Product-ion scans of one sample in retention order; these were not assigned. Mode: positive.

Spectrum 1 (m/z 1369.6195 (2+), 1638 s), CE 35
|| ProductMz || rel_int (%) ||
|| 675.244 || 100 ||
|| 1826.673 || 79 ||

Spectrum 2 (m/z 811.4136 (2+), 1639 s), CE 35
|| ProductMz || rel_int (%) ||
|| 666.101 || 24 ||
|| 680.020 || 71 ||
|| 681.008 || 11 ||
|| 722.571 || 17 ||
|| 736.525 || 100 ||
|| 737.389 || 25 ||
|| 788.023 || 20 ||
|| 1164.466 || 23 ||
|| 1165.459 || 14 ||
|| 1221.483 || 12 ||

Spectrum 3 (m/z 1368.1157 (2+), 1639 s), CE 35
|| ProductMz || rel_int (%) ||
|| 1233.317 || 100 ||

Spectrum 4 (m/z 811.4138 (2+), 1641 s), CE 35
|| ProductMz || rel_int (%) ||
|| 665.816 || 13 ||
|| 666.525 || 15 ||
|| 680.029 || 79 ||
|| 680.968 || 13 ||
|| 736.566 || 100 ||
|| 737.446 || 17 ||
|| 788.082 || 18 ||
|| 1164.469 || 19 ||
|| 1165.518 || 15 ||
|| 1221.504 || 13 ||

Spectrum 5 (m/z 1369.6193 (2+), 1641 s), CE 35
|| ProductMz || rel_int (%) ||
|| 810.391 || 26 ||
|| 1312.169 || 100 ||
|| 1620.820 || 70 ||

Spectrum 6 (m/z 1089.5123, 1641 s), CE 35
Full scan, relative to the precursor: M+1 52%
|| ProductMz || rel_int (%) ||
|| 433.471 || 40 ||
|| 537.256 || 17 ||
|| 735.318 || 96 ||
|| 927.036 || 28 ||
|| 940.879 || 19 ||
|| 949.943 || 26 ||
|| 1021.578 || 82 ||
|| 1030.097 || 71 ||
|| 1065.283 || 54 ||
|| 1071.544 || 100 ||

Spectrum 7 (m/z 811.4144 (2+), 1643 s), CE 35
|| ProductMz || rel_int (%) ||
|| 665.756 || 12 ||
|| 666.483 || 15 ||
|| 680.056 || 72 ||
|| 680.977 || 12 ||
|| 722.586 || 19 ||
|| 736.538 || 100 ||
|| 737.380 || 22 ||
|| 788.102 || 16 ||
|| 1164.464 || 20 ||
|| 1165.468 || 15 ||

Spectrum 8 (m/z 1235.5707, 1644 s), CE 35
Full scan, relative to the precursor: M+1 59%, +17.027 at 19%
|| ProductMz || rel_int (%) ||
|| 615.461 || 37 ||
|| 904.496 || 100 ||
|| 1183.663 || 16 ||

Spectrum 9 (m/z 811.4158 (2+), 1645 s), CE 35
|| ProductMz || rel_int (%) ||
|| 666.047 || 24 ||
|| 680.031 || 75 ||
|| 680.929 || 15 ||
|| 722.580 || 16 ||
|| 736.568 || 100 ||
|| 737.397 || 22 ||
|| 788.066 || 16 ||
|| 1164.511 || 22 ||
|| 1165.463 || 15 ||
|| 1222.550 || 12 ||

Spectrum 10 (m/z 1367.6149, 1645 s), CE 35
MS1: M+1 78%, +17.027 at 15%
|| ProductMz || rel_int (%) ||
|| 1082.070 || 100 ||

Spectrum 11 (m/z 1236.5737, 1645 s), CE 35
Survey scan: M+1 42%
|| ProductMz || rel_int (%) ||
|| 811.029 || 100 ||
|| 837.910 || 18 ||

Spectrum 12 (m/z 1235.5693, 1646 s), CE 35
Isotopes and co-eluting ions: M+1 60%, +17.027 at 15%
|| ProductMz || rel_int (%) ||
|| 908.213 || 100 ||

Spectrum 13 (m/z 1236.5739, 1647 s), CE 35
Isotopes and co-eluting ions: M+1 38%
|| ProductMz || rel_int (%) ||
|| 484.778 || 13 ||
|| 822.387 || 31 ||
|| 998.067 || 72 ||
|| 1066.072 || 100 ||

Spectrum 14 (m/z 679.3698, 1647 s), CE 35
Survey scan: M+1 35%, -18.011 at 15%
|| ProductMz || rel_int (%) ||
|| 334.232 || 25 ||
|| 379.056 || 18 ||
|| 509.306 || 22 ||
|| 523.424 || 27 ||
|| 567.437 || 32 ||
|| 644.723 || 75 ||
|| 649.194 || 35 ||
|| 661.404 || 20 ||
|| 662.639 || 36 ||
|| 665.743 || 100 ||

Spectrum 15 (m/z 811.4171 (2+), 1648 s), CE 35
|| ProductMz || rel_int (%) ||
|| 665.788 || 11 ||
|| 666.587 || 13 ||
|| 680.050 || 65 ||
|| 723.017 || 13 ||
|| 736.557 || 100 ||
|| 737.430 || 15 ||
|| 788.066 || 16 ||
|| 1164.432 || 19 ||
|| 1165.398 || 14 ||
|| 1221.488 || 9 ||

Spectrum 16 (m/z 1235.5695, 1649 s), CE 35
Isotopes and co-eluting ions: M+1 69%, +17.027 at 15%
|| ProductMz || rel_int (%) ||
|| 901.868 || 100 ||

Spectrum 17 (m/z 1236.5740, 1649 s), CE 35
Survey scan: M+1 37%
|| ProductMz || rel_int (%) ||
|| 766.087 || 100 ||
|| 881.596 || 27 ||
|| 1074.540 || 16 ||
|| 1195.688 || 25 ||

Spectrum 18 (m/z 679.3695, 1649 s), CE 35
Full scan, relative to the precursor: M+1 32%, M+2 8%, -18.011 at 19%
|| ProductMz || rel_int (%) ||
|| 359.205 || 29 ||
|| 376.349 || 38 ||
|| 396.214 || 22 ||
|| 428.375 || 33 ||
|| 497.513 || 29 ||
|| 512.143 || 28 ||
|| 629.798 || 100 ||
|| 631.256 || 32 ||
|| 642.912 || 29 ||
|| 665.985 || 59 ||

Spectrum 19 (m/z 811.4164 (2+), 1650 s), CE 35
|| ProductMz || rel_int (%) ||
|| 665.980 || 36 ||
|| 679.733 || 61 ||
|| 680.451 || 72 ||
|| 722.592 || 29 ||
|| 736.305 || 93 ||
|| 736.952 || 100 ||
|| 788.058 || 23 ||
|| 1164.474 || 32 ||
|| 1165.518 || 28 ||
|| 1221.449 || 17 ||

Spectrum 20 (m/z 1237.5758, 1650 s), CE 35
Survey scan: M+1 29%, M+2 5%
|| ProductMz || rel_int (%) ||
|| 782.288 || 20 ||
|| 963.210 || 25 ||
|| 1178.155 || 12 ||
|| 1187.350 || 100 ||

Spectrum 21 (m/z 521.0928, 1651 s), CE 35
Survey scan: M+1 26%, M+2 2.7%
|| ProductMz || rel_int (%) ||
|| 345.053 || 100 ||

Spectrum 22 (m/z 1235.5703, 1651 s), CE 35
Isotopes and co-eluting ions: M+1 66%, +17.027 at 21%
|| ProductMz || rel_int (%) ||
|| 694.558 || 13 ||
|| 1080.322 || 100 ||
|| 1118.393 || 40 ||

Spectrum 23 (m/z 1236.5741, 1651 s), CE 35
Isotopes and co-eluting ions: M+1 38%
|| ProductMz || rel_int (%) ||
|| 732.678 || 76 ||
|| 810.072 || 63 ||
|| 862.021 || 34 ||
|| 902.368 || 100 ||
|| 979.100 || 39 ||

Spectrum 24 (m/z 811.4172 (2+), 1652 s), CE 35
|| ProductMz || rel_int (%) ||
|| 666.132 || 24 ||
|| 679.800 || 38 ||
|| 680.488 || 37 ||
|| 722.592 || 18 ||
|| 736.580 || 100 ||
|| 737.436 || 15 ||
|| 788.040 || 14 ||
|| 1164.423 || 21 ||
|| 1165.474 || 15 ||
|| 1221.516 || 11 ||

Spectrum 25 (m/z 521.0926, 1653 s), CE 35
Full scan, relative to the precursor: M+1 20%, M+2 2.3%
|| ProductMz || rel_int (%) ||
|| 345.088 || 100 ||

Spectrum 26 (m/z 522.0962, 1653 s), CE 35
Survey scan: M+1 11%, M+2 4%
|| ProductMz || rel_int (%) ||
|| 345.061 || 100 ||
|| 346.068 || 61 ||

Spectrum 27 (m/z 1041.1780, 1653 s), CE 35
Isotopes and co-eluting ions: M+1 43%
|| ProductMz || rel_int (%) ||
|| 568.283 || 64 ||
|| 813.264 || 92 ||
|| 879.408 || 100 ||
|| 968.847 || 33 ||
|| 991.600 || 42 ||

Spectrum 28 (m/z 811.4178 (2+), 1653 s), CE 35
|| ProductMz || rel_int (%) ||
|| 666.117 || 33 ||
|| 679.799 || 56 ||
|| 680.522 || 73 ||
|| 722.663 || 28 ||
|| 736.250 || 60 ||
|| 736.967 || 100 ||
|| 788.015 || 25 ||
|| 1164.492 || 30 ||
|| 1165.527 || 24 ||
|| 1221.431 || 14 ||

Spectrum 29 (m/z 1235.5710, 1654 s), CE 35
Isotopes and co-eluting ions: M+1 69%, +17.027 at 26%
|| ProductMz || rel_int (%) ||
|| 1042.636 || 100 ||

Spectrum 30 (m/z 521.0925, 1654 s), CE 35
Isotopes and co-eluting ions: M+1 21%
|| ProductMz || rel_int (%) ||
|| 345.047 || 100 ||

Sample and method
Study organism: Spinacia oleracea
MS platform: LTQ-FT (Thermo Fisher Scientific)
Sample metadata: cultivar: Wasesaradaakari; organism: Spinacia oleracea; tissue: leaf; treatment: no film
